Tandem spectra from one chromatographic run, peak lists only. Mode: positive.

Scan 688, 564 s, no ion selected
strong (>30%): 680.4731 766.6017 767.5999
medium (5-30%): 681.5080 738.6216 740.5794 768.6134 792.6342 794.6093 795.6810

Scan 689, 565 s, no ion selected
strong (>30%): 680.4666 766.6273 767.6355
medium (5-30%): 681.4717 740.6119 741.6031 768.6342 792.6159 794.6284 795.6428

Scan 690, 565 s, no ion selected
strong (>30%): 680.4531 766.6055 767.6130
medium (5-30%): 681.4531 738.6026 740.5834 768.6039 792.6273 794.7529 795.6213

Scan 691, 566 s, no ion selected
strong (>30%): 680.4670 766.6105 767.6083
medium (5-30%): 681.4885 740.5748 741.5742 768.6616 792.6169 794.6802 795.7249

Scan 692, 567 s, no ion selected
strong (>30%): 680.4729 766.6088 767.6352
medium (5-30%): 681.4801 740.5909 741.6041 768.5751 792.7020 794.6989 795.6171

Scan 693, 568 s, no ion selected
strong (>30%): 680.5587 766.5993 767.6263
medium (5-30%): 681.4977 738.5936 740.5477 768.5914 792.6680 794.6291 795.6605

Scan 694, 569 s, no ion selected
strong (>30%): 680.4694 766.6040 767.6012
medium (5-30%): 681.4496 740.6105 741.5748 768.6521 792.6392 794.6625 795.6227

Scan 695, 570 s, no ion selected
strong (>30%): 680.4842 766.6021 767.6027
medium (5-30%): 681.5248 740.6063 741.5849 768.6243 792.6350 794.6558 795.6801

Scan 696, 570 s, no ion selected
strong (>30%): 680.4736 766.6131 767.5934
medium (5-30%): 681.4496 740.5975 768.6130 769.6276 792.5906 794.6345 795.7506

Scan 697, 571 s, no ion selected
strong (>30%): 680.4865 766.6238 767.6117
medium (5-30%): 681.4726 738.5566 740.5814 768.6681 792.6754 794.6508 795.6707

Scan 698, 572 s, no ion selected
strong (>30%): 680.4668 766.6201 767.6036
medium (5-30%): 681.4808 740.5685 741.6414 768.6305 792.6330 794.6406 795.7202

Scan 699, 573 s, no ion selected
strong (>30%): 680.5658 766.6191 767.6143
medium (5-30%): 681.5645 740.6736 768.6313 792.6847 793.6345 794.7397 795.6317

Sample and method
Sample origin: Homo sapiens
Instrument: TSQ Altis
Material: postmortem brain, Brodmann area 38
This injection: chromatography: None (Direct infusion); treatment: /
Project: Microglial and Non-Microglial Regulation of Lipid Metabolism in Alzheimer's Revealed by Genetic and Pharmacological Depletion
